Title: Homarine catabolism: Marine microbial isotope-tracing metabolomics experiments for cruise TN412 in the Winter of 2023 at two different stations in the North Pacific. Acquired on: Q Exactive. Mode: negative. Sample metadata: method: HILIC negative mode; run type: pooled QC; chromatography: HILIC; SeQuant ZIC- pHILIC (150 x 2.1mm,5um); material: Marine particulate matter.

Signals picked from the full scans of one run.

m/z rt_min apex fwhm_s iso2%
226.110 3.30 5.6e4 18 -
211.279 3.30 4.4e4 25 -
168.077 3.30 4.3e4 8 -
72.992 3.30 4.0e4 13 -
199.082 3.30 3.9e4 10 -
61.115 3.32 1.6e5 35 -
249.970 3.32 1.5e5 43 -
215.009 3.32 4.8e4 19 -
232.084 3.32 4.6e4 17 -
87.008 3.32 4.5e4 20 -
148.112 3.32 4.1e4 5 -
151.050 3.33 6.5e4 45 -
187.098 3.33 6.4e4 25 -
61.004 3.33 6.4e4 17 -
266.116 3.33 4.1e4 13 -
114.935 3.35 1.2e5 7 -
141.066 3.35 5.8e4 12 -
205.109 3.35 4.1e4 12 -
215.105 3.36 6.0e4 26 -
185.046 3.36 5.5e4 18 -
165.041 3.36 5.5e4 25 -
132.039 3.36 5.1e4 22 -
126.066 3.36 4.7e4 9 -
170.072 3.36 4.4e4 9 -
241.084 3.39 9.3e4 6 -
149.071 3.39 6.8e4 44 -
214.109 3.39 5.2e4 63 -
220.083 3.39 4.4e4 11 -
177.041 3.39 3.8e4 9 -
99.008 3.41 3.9e4 12 -
214.082 3.43 1.8e5 7 -
110.043 3.43 1.6e5 55 -
114.935 3.43 1.2e5 8 -
207.088 3.43 4.0e4 13 -
209.045 3.44 5.4e4 26 -
127.003 3.44 5.2e4 17 -
93.019 3.46 5.1e4 8 -
116.959 3.47 5.5e4 65 -
238.128 3.47 5.2e4 24 -
172.051 3.47 4.1e4 12 -
61.017 3.49 1.5e5 18 -
257.116 3.49 7.0e4 39 -
266.116 3.49 5.8e4 7 -
148.112 3.49 4.7e4 28 -
171.138 3.50 7.9e4 21 -
61.005 3.50 5.1e4 8 -
110.071 3.52 4.3e4 7 -
192.089 3.52 4.2e4 8 -
96.019 3.52 3.8e4 14 -
199.170 3.53 5.2e4 35 -
96.976 3.55 6.2e4 30 -
135.019 3.55 4.9e4 5 -
188.082 3.55 4.3e4 9 -
212.132 3.55 4.2e4 4 -
129.055 3.56 5.7e4 38 -
61.017 3.60 3.2e5 4 -
205.073 3.60 8.0e4 95 -
115.039 3.60 3.7e4 16 -
61.027 3.61 7.2e4 15 -
182.047 3.61 6.6e4 17 -
92.013 3.63 4.5e4 10 -
176.046 3.63 4.2e4 17 -
187.098 3.67 6.9e4 14 -
265.129 3.67 5.8e4 14 -
129.045 3.67 5.6e4 56 -
283.630 3.67 4.3e4 11 -
109.051 3.69 1.1e5 31 -
93.019 3.69 5.3e4 6 -
196.910 3.69 4.5e4 6 -
128.034 3.69 4.1e4 5 -
215.009 3.70 4.9e4 14 -
224.094 3.72 8.4e4 9 -
266.116 3.72 6.8e4 5 -
215.068 3.72 5.2e4 15 -
126.030 3.72 5.1e4 17 -
176.065 3.72 4.3e4 5 -
170.072 3.72 3.8e4 4 -
133.991 3.73 1.2e5 15 -
149.054 3.73 5.8e4 25 -
251.105 3.73 5.8e4 7 -
64.005 3.73 5.3e4 6 -
217.084 3.73 4.6e4 10 -
148.087 3.73 4.5e4 14 -
212.131 3.73 4.3e4 9 -
96.032 3.73 4.3e4 14 -
264.100 3.73 4.2e4 11 -
97.051 3.73 3.8e4 6 -
61.004 3.75 5.6e4 19 -
126.066 3.75 4.9e4 23 -
269.116 3.75 4.7e4 6 -
181.073 3.75 3.9e4 12 -
226.085 3.75 3.7e4 15 -
61.001 3.76 2.9e5 14 -
188.082 3.76 4.8e4 9 -
61.001 3.78 4.3e5 146 -
473.283 3.78 6.2e4 37 -
241.084 3.79 8.0e4 68 -
123.030 3.79 8.0e4 23 -
152.082 3.79 7.9e4 56 -
132.039 3.79 6.7e4 57 -
124.059 3.79 6.6e4 14 -
135.038 3.79 6.1e4 10 -
158.054 3.79 5.7e4 25 -
87.008 3.79 4.5e4 11 -
106.020 3.79 4.4e4 11 -
202.109 3.79 3.7e4 9 -
61.027 3.81 9.0e4 21 -
117.928 3.81 4.2e4 24 -
154.061 3.84 6.6e4 8 -
124.000 3.84 3.8e4 25 -
78.918 3.85 5.6e4 9 -
182.046 3.85 3.8e4 5 -
337.906 3.87 4.5e4 13 -
93.008 3.90 2.3e5 66 -
134.046 3.90 6.7e4 17 -
215.094 3.90 5.9e4 45 -
185.046 3.90 5.4e4 7 -
251.105 3.90 5.1e4 10 -
171.138 3.90 4.6e4 13 -
93.019 3.90 4.1e4 27 -
92.013 3.90 3.8e4 8 -
212.017 3.92 4.8e4 36 -
172.051 3.92 3.9e4 6 -
160.051 3.93 2.5e5 21 -
187.062 3.93 2.5e5 24 -
215.105 3.93 8.5e4 26 -
134.054 3.93 8.5e4 20 -
178.073 3.93 8.1e4 10 -
119.043 3.93 7.9e4 6 -
180.077 3.93 7.5e4 26 -
151.050 3.93 7.1e4 22 -
66.017 3.93 6.7e4 103 -
217.084 3.93 6.6e4 8 -
215.068 3.93 5.6e4 19 -
176.065 3.93 5.4e4 6 -
240.100 3.93 5.3e4 16 -
207.088 3.93 5.2e4 6 -
231.100 3.93 4.9e4 16 -
165.041 3.93 4.9e4 11 -
186.067 3.93 4.7e4 12 -
160.087 3.93 4.6e4 17 -
120.043 3.93 4.3e4 13 -
97.051 3.93 4.2e4 4 -
143.082 3.93 4.2e4 28 -
254.116 3.93 4.1e4 16 -
177.041 3.93 3.6e4 8 -
184.007 3.96 4.6e4 14 -
71.013 3.96 4.2e4 15 -
123.956 3.96 4.1e4 7 -
164.065 4.01 8.1e4 28 -
215.009 4.01 5.5e4 15 -
61.004 4.01 5.4e4 41 -
172.051 4.04 4.3e4 5 -
87.008 4.04 4.1e4 17 -
64.005 4.05 4.1e4 10 -
136.990 4.07 7.9e4 13 -
117.928 4.07 4.3e4 14 -
72.992 4.08 6.0e4 53 -
266.116 4.08 4.7e4 5 -
168.077 4.08 4.3e4 9 -
251.105 4.10 5.4e4 6 -
269.116 4.10 5.0e4 6 -
253.121 4.12 4.8e4 5 -
129.055 4.15 5.0e4 14 -
137.035 4.16 3.3e5 39 -
115.039 4.16 3.9e4 17 -
199.073 4.18 1.4e5 45 -
112.051 4.18 1.2e5 4 -
128.034 4.18 4.9e4 9 -
221.154 4.19 4.2e4 11 -
176.046 4.21 4.6e4 7 -
174.042 4.21 4.3e4 16 -
61.017 4.22 9.9e4 6 -
61.027 4.22 8.0e4 27 -
71.013 4.22 4.6e4 8 -
111.019 4.24 1.9e5 97 -
170.047 4.24 5.4e4 10 -
226.073 4.24 4.7e4 11 -
210.078 4.25 2.0e5 11 -
143.035 4.25 1.2e5 13 -
239.140 4.25 7.7e4 41 -
131.060 4.25 7.3e4 42 -
172.070 4.25 7.1e4 45 -
160.070 4.25 6.1e4 72 -
99.055 4.25 6.0e4 77 -
226.110 4.25 5.5e4 54 -
185.046 4.25 5.0e4 17 -
226.085 4.25 4.9e4 21 -
174.086 4.25 4.2e4 11 -
179.093 4.27 7.2e4 65 -
108.044 4.28 9.5e4 20 -
61.036 4.28 7.1e4 28 -
257.116 4.28 6.7e4 28 -
240.089 4.28 6.2e4 23 -
148.070 4.28 6.2e4 24 -
105.032 4.28 4.3e4 25 -
116.959 4.30 3.9e4 18 -
197.083 4.31 6.8e4 87 -
251.105 4.31 5.8e4 10 -
110.037 4.31 4.9e4 9 -
473.283 4.33 5.6e4 21 -
186.113 4.33 5.4e4 26 -
148.112 4.33 4.9e4 31 -
107.024 4.34 4.0e5 65 -
216.089 4.34 1.8e5 38 -
174.067 4.34 1.8e5 11 -
183.067 4.34 1.7e5 36 -
211.073 4.34 1.1e5 15 -
170.072 4.34 7.7e4 11 -
187.098 4.34 6.7e4 72 -
182.046 4.34 6.6e4 14 -
214.109 4.34 5.4e4 29 -
188.082 4.34 5.1e4 15 -
147.075 4.34 4.5e4 14 -
176.057 4.36 9.1e4 9 -
93.028 4.36 8.1e4 28 -
96.044 4.36 7.9e4 60 -
154.061 4.36 7.5e4 14 -
242.105 4.36 6.8e4 59 -
97.003 4.36 6.7e4 44 -
175.098 4.36 5.9e4 20 -
96.019 4.36 5.6e4 9 -
203.057 4.36 3.8e4 10 -
135.019 4.36 3.8e4 6 -
146.024 4.36 3.8e4 12 -
61.005 4.37 6.1e4 16 -
226.979 4.37 4.2e4 16 -
110.071 4.39 6.8e4 49 -
124.059 4.39 5.8e4 52 -
93.045 4.40 2.3e5 37 -
103.029 4.40 8.5e4 18 -
176.046 4.40 6.0e4 15 -
238.128 4.40 5.4e4 15 -
133.059 4.42 1.6e5 41 -
61.017 4.42 1.2e5 6 -
239.105 4.42 9.8e4 22 -
227.105 4.42 8.8e4 68 -
159.030 4.42 7.1e4 65 -
160.972 4.42 4.3e4 10 -
129.055 4.42 3.7e4 4 -
134.059 4.44 1.3e5 9 -
137.940 4.44 7.6e4 6 -
132.019 4.44 7.3e4 14 -
192.089 4.44 6.3e4 31 -
61.027 4.44 5.3e4 23 -
87.008 4.45 4.6e4 12 -
61.036 4.47 7.4e4 38 -
120.043 4.47 5.7e4 8 -
115.050 4.48 7.4e4 30 -
228.932 4.48 4.7e4 8 -
71.013 4.48 4.4e4 8 -
192.052 4.48 4.3e4 5 -
97.040 4.50 3.6e5 54 -
173.083 4.50 3.4e5 123 -
161.082 4.50 3.0e5 32 -
110.975 4.50 2.6e5 14 -
123.067 4.50 2.4e5 33 -
174.078 4.50 2.3e5 74 -
190.073 4.50 2.3e5 37 -
184.062 4.50 1.8e5 44 -
148.062 4.50 1.7e5 65 -
110.043 4.50 1.6e5 25 -
84.019 4.50 1.5e5 45 -
109.051 4.50 1.3e5 5 -
139.050 4.50 1.2e5 32 -
94.004 4.50 9.0e4 9 -
189.089 4.50 8.6e4 24 -
126.066 4.50 7.4e4 30 -
152.082 4.50 6.6e4 20 -
215.094 4.50 6.1e4 35 -
240.100 4.50 5.8e4 21 -
110.037 4.50 5.2e4 15 -
226.110 4.50 5.2e4 11 -
80.024 4.50 5.1e4 28 -
264.100 4.50 4.0e4 14 -
185.046 4.50 3.9e4 5 -
73.016 4.51 1.1e5 17 -
252.100 4.51 8.1e4 21 -
146.046 4.53 9.2e4 26 -
117.928 4.53 4.8e4 25 -
61.017 4.54 1.2e5 5 -
229.084 4.56 8.4e4 21 -
122.054 4.56 8.2e4 15 -
242.105 4.56 6.5e4 23 -
178.073 4.56 6.4e4 26 -
137.054 4.56 6.3e4 25 -
176.065 4.56 5.9e4 15 -
215.068 4.56 5.2e4 24 -
148.087 4.56 3.9e4 10 -
108.019 4.57 3.2e5 46 -
79.029 4.57 1.4e5 34 -
94.040 4.57 1.4e5 17 -
212.017 4.57 4.6e4 35 -
124.003 4.57 4.5e4 9 -
129.055 4.62 4.8e4 14 -
61.004 4.63 7.5e4 8 -
223.073 4.63 6.5e4 87 -
266.116 4.63 5.5e4 24 -
181.051 4.63 3.9e4 6 -
144.056 4.65 4.0e5 128 -
90.009 4.65 3.8e5 30 -
89.013 4.65 2.9e5 65 -
84.950 4.65 1.8e5 10 -
121.059 4.65 1.2e5 45 -
146.054 4.65 1.1e5 41 -
255.100 4.65 1.0e5 6 -
170.047 4.65 6.5e4 27 -
151.050 4.65 6.4e4 21 -
158.055 4.65 6.2e4 30 -
226.073 4.65 5.7e4 6 -
165.041 4.65 4.9e4 30 -
188.082 4.65 4.6e4 9 -
217.084 4.65 4.0e4 16 -
125.054 4.65 3.7e4 5 -
119.060 4.66 3.3e5 66 -
98.024 4.66 1.7e5 105 -
115.029 4.66 1.2e5 16 -
226.085 4.66 6.2e4 5 -
108.032 4.66 6.1e4 64 -
172.051 4.66 5.9e4 8 -
135.038 4.66 4.7e4 6 -
146.024 4.66 4.6e4 23 -
148.112 4.66 4.2e4 9 -
251.105 4.68 5.6e4 21 -
115.014 4.68 4.8e4 13 -
174.086 4.69 4.1e4 18 -
182.046 4.71 7.0e4 7 -
164.057 4.71 6.3e4 43 -
238.128 4.71 4.9e4 8 -
215.105 4.71 4.9e4 5 -
171.138 4.71 4.4e4 48 -
312.012 4.71 4.4e4 9 -
80.011 4.71 4.3e4 8 -
311.169 4.71 3.7e4 7 -
103.039 4.72 1.2e5 34 -
121.028 4.72 1.0e5 51 -
116.034 4.74 5.2e4 15 -
68.024 4.74 4.8e4 5 -
146.965 4.76 5.2e4 31 -
337.906 4.76 4.6e4 22 -
126.030 4.77 4.9e4 31 -
134.046 4.79 6.8e4 18 -
257.116 4.79 5.0e4 20 -
231.100 4.79 4.0e4 5 -
149.071 4.80 5.1e4 22 -
155.001 4.82 1.0e5 17 -
108.032 4.82 4.0e4 7 -
228.932 4.83 4.9e4 15 -
61.017 4.85 3.2e5 5 -
61.017 4.85 1.8e5 14 -
188.939 4.85 6.2e4 56 -
82.048 4.86 4.4e4 20 -
80.011 4.88 4.8e4 18 -
238.128 4.88 4.8e4 12 -
126.066 4.88 4.2e4 20 -
473.283 4.88 4.1e4 16 -
116.933 4.89 4.0e4 12 -
134.046 4.91 1.5e5 5 -
61.027 4.91 7.6e4 23 -
226.110 4.91 5.7e4 34 -
219.088 4.91 4.5e4 16 -
175.098 4.92 5.6e4 29 -
117.928 4.92 3.8e4 7 -
168.077 4.94 4.5e4 19 -
164.065 4.95 7.2e4 4 -
187.081 4.95 6.9e4 52 -
141.066 4.95 6.2e4 86 -
66.017 4.95 4.7e4 11 -
293.176 4.97 4.6e4 24 -
97.051 4.97 4.0e4 5 -
162.030 4.97 3.7e4 9 -
134.046 4.99 1.6e5 6 -
204.913 4.99 5.8e4 6 -
99.055 5.00 7.1e4 11 -
184.007 5.00 6.1e4 19 -
242.105 5.00 5.7e4 48 -
96.019 5.00 4.8e4 23 -
160.087 5.00 4.1e4 10 -
103.029 5.02 5.6e4 11 -
252.100 5.02 5.4e4 10 -
241.084 5.03 6.7e4 33 -
165.041 5.03 4.3e4 5 -
269.116 5.03 4.3e4 5 -
163.070 5.03 3.9e4 8 -
61.001 5.05 3.2e5 19 -
139.062 5.05 7.6e4 105 -
151.050 5.05 7.4e4 46 -
96.959 5.05 5.1e4 28 -
135.019 5.05 4.5e4 33 -
162.959 5.05 3.9e4 11 -
108.032 5.06 4.0e4 10 -
114.935 5.08 7.6e4 61 -
175.098 5.08 6.1e4 27 -
124.059 5.08 5.8e4 28 -
257.116 5.08 5.7e4 14 -
239.140 5.08 4.5e4 6 -
116.958 5.08 4.2e4 13 -
61.998 5.09 1.4e5 197 -
61.027 5.09 8.2e4 28 -
215.069 5.09 4.5e4 57 -
